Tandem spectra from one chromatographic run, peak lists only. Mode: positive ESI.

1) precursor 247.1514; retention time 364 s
124.060	100
154.051	21
120.053	21
148.062	20
107.031	11
125.063	8
172.091	6
165.090	3

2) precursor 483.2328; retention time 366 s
483.232	100
142.914	96
341.297	4

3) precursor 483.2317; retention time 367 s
483.232	100
142.913	82
228.215	7
171.041	7
144.912	7

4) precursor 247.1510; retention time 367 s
124.059	100
148.063	18
120.053	12
154.049	11
172.091	7
165.091	5
103.025	5
98.029	4
107.031	4

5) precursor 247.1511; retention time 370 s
124.060	100
120.054	23
154.049	21
148.062	14
98.029	11
107.031	8
125.063	6
189.090	4

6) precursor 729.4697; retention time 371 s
194.984	100
433.229	12
729.477	9
535.466	9
195.987	6
299.248	5
557.450	5
558.476	4
704.159	4
198.957	4
434.225	3

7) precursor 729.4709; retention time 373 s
194.983	100
433.229	10
729.473	8
535.469	7
299.242	6
558.480	5
195.986	5
557.451	4
561.482	3

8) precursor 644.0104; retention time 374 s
641.409	100
642.410	48
283.248	6
641.940	6
644.008	6

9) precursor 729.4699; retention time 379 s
194.983	100
535.471	15
433.228	13
299.247	11
536.475	10
729.469	9
195.985	4
434.227	4
558.471	3
685.433	3
557.449	3
419.218	3

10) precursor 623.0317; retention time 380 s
540.003	100
623.031	93
477.985	39
558.015	31
475.989	24
393.963	19
455.982	18
413.969	15
415.967	12
331.944	10
351.951	9
541.006	8
457.978	7
289.930	7
329.947	4
559.017	4

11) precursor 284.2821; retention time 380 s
284.282	100
102.063	11
88.044	8
116.080	4
93.038	3

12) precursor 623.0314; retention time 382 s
540.004	100
623.031	90
477.985	38
558.014	33
475.990	22
393.963	20
455.983	18
413.969	14
415.966	14
331.943	12
541.006	10
351.950	9
289.931	6
457.979	6
478.985	5
559.021	4
353.949	4
395.960	4
287.934	4
269.922	4

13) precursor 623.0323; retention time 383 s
540.004	100
623.032	87
477.985	37
558.014	32
475.990	22
393.964	22
455.982	19
413.970	15
331.943	13
415.967	13
541.006	9
457.978	7
351.953	7
289.930	6
373.956	5
353.946	5
290.914	4
287.936	4
478.983	4
333.939	4
395.960	4

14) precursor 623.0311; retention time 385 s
540.004	100
623.031	90
477.985	37
558.014	32
393.964	22
475.991	22
455.984	18
413.971	16
415.966	14
331.942	12
541.004	9
351.951	9
457.980	6
289.930	6
353.945	5
269.923	5
373.954	4
290.914	4
333.939	4
478.983	4
391.967	4

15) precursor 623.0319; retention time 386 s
540.003	100
623.031	87
477.985	40
558.015	29
393.965	24
475.990	21
455.982	20
415.966	13
413.970	12
331.943	11
541.007	10
351.950	10
289.931	8
457.980	7
269.925	5
353.945	5
290.916	5
329.947	4
478.984	4
333.940	4
395.960	4
391.968	4
373.959	4
311.936	4
291.926	4
371.962	4
352.935	4
274.918	4
125.964	4

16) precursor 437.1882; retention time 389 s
437.188	100
229.140	7
326.193	7
211.125	5
379.128	5

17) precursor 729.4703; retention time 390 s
194.983	100
535.471	14
729.466	10
299.246	10
433.230	8
195.987	5
536.466	5
557.453	5
196.987	5
558.480	4
300.247	3
419.212	3

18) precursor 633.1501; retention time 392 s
633.150	100
223.047	3
284.996	2
301.053	2
167.036	2
357.070	2
631.519	2
283.033	2
225.022	2
358.062	1

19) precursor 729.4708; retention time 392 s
194.984	100
433.228	13
535.469	11
299.245	10
729.464	9
195.984	6
557.452	5
537.485	5
536.470	5
558.477	4
313.267	4
419.212	4
300.249	4
120.937	4
176.971	4

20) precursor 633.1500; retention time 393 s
633.148	100
357.061	3
359.018	3
223.047	2
355.059	2
358.058	2
356.064	2
224.049	2
301.049	2
284.996	2
361.021	1
281.036	1
225.023	1
631.454	1
359.053	1
285.996	1
341.007	1
299.054	1
300.055	1
226.027	1
431.083	1
363.017	1
630.422	1

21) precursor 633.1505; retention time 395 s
633.151	100
357.056	6
299.051	4
286.992	3
301.046	3
225.041	3
284.999	2
300.047	2
223.045	2
224.048	2
361.016	2
227.024	2
358.055	2
356.064	2
355.064	2
226.033	1
281.034	1
287.999	1
431.077	1
149.017	1
285.999	1
359.056	1
374.084	1

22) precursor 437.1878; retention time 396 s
437.187	100
229.139	11
183.127	7
435.317	4
267.105	4
435.171	4

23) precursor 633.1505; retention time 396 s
633.151	100
357.057	5
300.052	4
356.060	3
299.050	3
301.045	3
358.059	3
223.046	3
286.995	2
284.997	2
227.022	2
361.016	2
225.027	2
236.109	2
631.433	2
355.066	1
360.026	1
285.990	1
304.010	1
343.000	1
184.870	1
297.070	1
438.182	1

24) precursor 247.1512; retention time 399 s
124.060	100
148.063	40
120.052	16
154.051	15
165.090	9
125.063	7
98.030	5
70.029	5
83.027	5
107.030	5
103.030	5
65.999	4
155.054	4
245.111	4
189.092	3

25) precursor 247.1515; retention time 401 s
124.060	100
148.063	30
120.052	14
154.049	12
125.063	9
165.092	8
107.031	6
98.031	5
83.029	3
70.030	3
172.090	3

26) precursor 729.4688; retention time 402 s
194.983	100
729.468	13
433.229	11
535.468	10
299.249	8
537.483	8
685.437	6
559.469	4
195.988	4
95.056	4
536.478	3
313.262	3
726.438	3
419.207	3

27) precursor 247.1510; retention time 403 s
124.060	100
148.063	28
154.050	12
107.031	12
120.054	9
165.089	9
98.028	5
125.063	4
155.059	3

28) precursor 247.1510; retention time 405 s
124.060	100
148.062	20
120.053	19
154.049	14
125.062	11
98.029	11
107.032	8
165.090	7
70.029	6
83.028	5
103.024	5
189.091	5
203.089	4
86.064	3

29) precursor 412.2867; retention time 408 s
299.246	100
84.048	22
301.106	19
300.250	18
129.079	11
95.054	9
119.058	9
81.037	9
221.134	8
284.073	7
123.087	6
184.869	6
130.063	6
186.091	5

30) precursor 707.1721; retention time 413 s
707.171	100
537.486	28
299.244	20
535.467	15
536.474	8
194.983	8
357.056	6
313.262	5
538.489	5
300.249	5
356.062	4
95.054	3
361.022	3
284.994	3
299.052	3
109.070	2
355.058	2
704.450	2
137.108	2
121.073	2
360.013	2
225.042	2
523.472	2
123.090	2
300.043	2
373.095	2
326.300	1
327.282	1
73.015	1
83.053	1
343.003	1
510.460	1
151.124	1
85.070	1
71.051	1
195.989	1

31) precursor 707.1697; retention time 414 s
707.170	100
537.484	10
299.247	9
535.474	6
355.063	6
356.062	5
357.061	5
194.982	4
536.474	4
223.047	3
538.487	3
299.052	3
225.032	2
284.997	2
359.016	2
300.053	2
301.048	2
95.055	2
224.049	2
286.993	2
361.018	2
137.108	1
300.256	1
431.085	1
121.074	1
360.019	1
607.385	1
123.091	1
362.020	1
341.004	1
523.474	1
358.061	1
343.006	1
167.035	1
510.462	1
564.528	1

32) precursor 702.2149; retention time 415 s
355.061	100
359.019	58
299.051	40
284.997	40
223.047	39
194.983	36
356.060	31
371.090	15
429.080	15
360.019	15
225.026	14
357.059	13
300.047	11
301.048	11
341.009	11
373.089	11
73.013	11
535.467	10
149.022	10
224.049	10
167.032	9
299.247	9
266.984	9
430.086	8
281.036	8
303.004	7
297.071	7
372.095	7
509.454	6
361.014	6
95.054	6
285.995	6
437.191	5
358.056	5
446.110	5
698.644	5

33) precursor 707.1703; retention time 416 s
707.170	100
537.483	13
299.246	9
535.470	8
194.983	4
357.058	4
536.476	4
361.016	3
355.062	3
538.491	3
300.252	2
359.019	2
223.046	2
299.051	2
123.089	2
356.059	2
284.997	2
224.043	2
225.044	1
313.263	1
125.105	1
97.070	1
286.995	1
551.320	1
704.454	1
447.113	1
301.047	1
373.092	1
523.467	1
226.041	1
358.058	1
431.079	1
311.244	1
510.464	1
360.020	1
539.486	1

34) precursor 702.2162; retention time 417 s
355.060	100
194.983	72
299.049	70
359.019	65
223.046	46
284.996	39
356.061	28
299.245	27
535.470	25
371.091	25
360.017	24
357.059	23
225.024	22
429.081	21
300.052	20
149.021	17
297.070	16
281.039	15
224.048	14
430.082	14
509.454	14
327.280	12
301.047	11
372.093	11
285.998	11
361.021	10
311.284	10
312.282	8
564.529	8
313.289	8
341.012	8
343.003	8
358.065	8
266.989	7
303.006	7
147.039	7

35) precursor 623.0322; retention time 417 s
540.004	100
623.031	92
477.985	41
558.015	29
475.988	23
393.964	21
455.981	19
413.971	15
415.967	15
331.943	12
541.007	11
351.951	9
289.931	8
457.978	6
353.947	5
395.958	5
269.921	4
329.948	4
291.925	4
333.939	4

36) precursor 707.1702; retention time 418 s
707.169	100
537.488	86
299.246	59
535.470	36
194.983	27
538.491	17
313.267	15
536.473	11
95.054	11
81.036	10
109.070	9
495.266	9
607.396	8
300.246	7
184.054	7
357.056	7
311.280	6
219.195	6
356.059	6
551.327	6
85.068	6
135.092	5
664.453	5
123.094	5
327.276	5
225.205	5
496.262	5
195.985	4
111.088	4
223.049	4
510.458	4
353.265	4

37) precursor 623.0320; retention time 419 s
540.004	100
623.032	95
477.985	38
558.014	30
393.964	22
475.989	21
455.981	17
415.966	13
413.971	12
331.944	11
541.007	8
289.931	7
351.951	7
457.980	6
125.964	5
353.945	4
478.984	4
373.956	4

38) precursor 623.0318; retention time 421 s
540.003	100
623.032	86
477.985	42
558.015	32
393.964	25
475.989	22
455.983	20
413.971	14
415.966	14
331.943	12
351.951	10
541.005	9
457.977	7
289.931	6
287.936	5
353.947	5
291.925	5
290.914	4
395.958	4
333.939	4
373.957	4
269.923	4
478.984	4

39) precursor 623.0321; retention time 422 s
540.004	100
623.032	89
477.986	40
558.016	32
393.963	26
475.988	24
455.983	21
413.971	16
415.967	15
541.006	12
331.944	12
351.951	9
289.931	7
457.978	7
333.940	6
353.946	5
269.924	5
291.926	5
290.914	5
395.961	5
478.985	4
373.957	4

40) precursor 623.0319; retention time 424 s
540.004	100
623.031	95
477.985	40
558.014	33
393.964	26
475.990	24
455.982	22
413.971	14
415.965	12
331.942	12
541.007	11
351.951	8
289.931	7
457.979	7
287.934	6
290.916	6
269.922	5
373.956	5
125.965	5
291.926	4
395.960	4
353.947	4
329.947	4
391.966	4

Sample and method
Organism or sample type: Roseomonas sp.
Instrument: impact HD
Preparation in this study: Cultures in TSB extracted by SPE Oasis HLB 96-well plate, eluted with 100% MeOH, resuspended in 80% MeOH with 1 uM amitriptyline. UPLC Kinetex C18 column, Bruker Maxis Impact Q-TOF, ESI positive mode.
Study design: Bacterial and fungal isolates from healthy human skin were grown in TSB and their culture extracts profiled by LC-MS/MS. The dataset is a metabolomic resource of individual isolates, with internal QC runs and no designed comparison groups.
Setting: human skin isolate
Material: culture extract of skin isolate
Extract: SPE HLB, 100% MeOH elution
Medium: TSB
Title: Human Skin Microbiome Isolates
